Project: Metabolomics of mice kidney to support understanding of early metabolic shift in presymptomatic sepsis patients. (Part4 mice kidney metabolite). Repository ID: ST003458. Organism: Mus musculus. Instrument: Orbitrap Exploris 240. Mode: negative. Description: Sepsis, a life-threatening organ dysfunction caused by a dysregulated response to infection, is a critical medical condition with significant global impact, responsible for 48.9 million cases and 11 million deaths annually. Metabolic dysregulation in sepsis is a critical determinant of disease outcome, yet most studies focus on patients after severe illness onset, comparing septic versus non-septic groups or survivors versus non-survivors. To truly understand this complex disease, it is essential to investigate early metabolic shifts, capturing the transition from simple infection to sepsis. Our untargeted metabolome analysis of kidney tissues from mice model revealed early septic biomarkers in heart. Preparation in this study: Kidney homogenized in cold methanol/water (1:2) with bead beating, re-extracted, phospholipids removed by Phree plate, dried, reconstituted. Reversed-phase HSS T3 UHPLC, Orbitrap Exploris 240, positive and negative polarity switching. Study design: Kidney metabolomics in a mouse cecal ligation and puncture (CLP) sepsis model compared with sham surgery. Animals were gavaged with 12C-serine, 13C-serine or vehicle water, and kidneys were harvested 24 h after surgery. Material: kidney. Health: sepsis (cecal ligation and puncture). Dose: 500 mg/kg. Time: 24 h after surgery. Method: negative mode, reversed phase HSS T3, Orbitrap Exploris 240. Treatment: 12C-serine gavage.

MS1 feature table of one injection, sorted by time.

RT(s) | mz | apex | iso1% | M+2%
674 | 209.923 | 7.8e4 | - | -
677 | 119.908 | 4.6e5 | - | -
677 | 223.901 | 1.3e5 | - | -
683 | 223.902 | 1.2e5 | - | -
686 | 115.921 | 4.5e5 | - | -
686 | 225.799 | 1.2e5 | - | -
695 | 223.901 | 1.0e5 | - | -
700 | 133.907 | 1.9e5 | - | -
700 | 223.901 | 1.0e5 | - | -
706 | 680.058 | 9.5e4 | 63 | -
713 | 223.901 | 1.2e5 | - | -
716 | 115.921 | 2.9e5 | - | -
719 | 223.902 | 1.2e5 | - | -
723 | 356.129 | 7.9e4 | - | -
726 | 115.921 | 3.1e5 | - | -
736 | 115.921 | 3.1e5 | - | -
741 | 219.951 | 1.3e5 | - | -
741 | 223.902 | 1.2e5 | - | -
744 | 464.164 | 1.3e5 | 31 | -
745 | 454.135 | 1.1e5 | - | -
746 | 474.192 | 1.0e5 | - | -
748 | 223.901 | 1.0e5 | - | -
754 | 223.902 | 1.2e5 | - | -
756 | 115.921 | 2.5e5 | - | -
763 | 322.879 | 7.8e4 | - | -
768 | 223.901 | 1.3e5 | - | -
770 | 219.951 | 1.4e5 | - | -
777 | 200.859 | 5.8e5 | - | -
779 | 223.902 | 1.2e5 | - | -
781 | 464.164 | 5.5e5 | 28 | 35
781 | 487.170 | 1.4e5 | 30 | -
781 | 477.141 | 2.5e5 | 31 | 44
781 | 474.192 | 2.4e5 | 27 | -
781 | 490.112 | 1.2e5 | - | -
781 | 766.053 | 8.6e4 | 41 | 52
781 | 458.128 | 8.0e4 | - | -
782 | 492.108 | 1.1e5 | - | -
782 | 536.166 | 9.2e4 | - | -
786 | 115.921 | 4.2e5 | - | -
789 | 223.901 | 1.1e5 | - | -
793 | 223.901 | 1.1e5 | - | -
797 | 223.901 | 1.0e5 | - | -
809 | 223.902 | 1.2e5 | - | -
817 | 115.921 | 3.1e5 | - | -
821 | 223.901 | 9.8e4 | - | -
827 | 223.902 | 1.2e5 | - | -
829 | 219.951 | 1.2e5 | - | -
831 | 119.908 | 3.7e5 | - | -
838 | 223.902 | 1.3e5 | - | -
846 | 115.921 | 3.3e5 | - | -
850 | 223.901 | 1.0e5 | - | -
856 | 115.921 | 4.4e5 | - | -
856 | 121.905 | 1.6e5 | - | -
865 | 464.164 | 2.0e5 | - | -
865 | 475.195 | 8.0e4 | - | -
866 | 426.172 | 1.2e5 | - | -
866 | 428.187 | 8.5e4 | 38 | -
866 | 410.198 | 8.4e4 | - | -
867 | 402.163 | 2.4e5 | 30 | 34
867 | 470.198 | 9.3e4 | - | -
867 | 456.132 | 9.0e4 | - | -
868 | 383.189 | 3.1e5 | 39 | -
869 | 474.192 | 3.0e5 | - | -
869 | 460.213 | 1.5e5 | 33 | -
869 | 450.184 | 1.3e5 | - | -
870 | 425.170 | 3.9e5 | - | -
870 | 454.135 | 1.6e5 | - | -
870 | 444.106 | 8.5e4 | - | -
871 | 223.902 | 1.3e5 | - | -
873 | 219.952 | 1.4e5 | - | -
877 | 115.921 | 4.3e5 | - | -
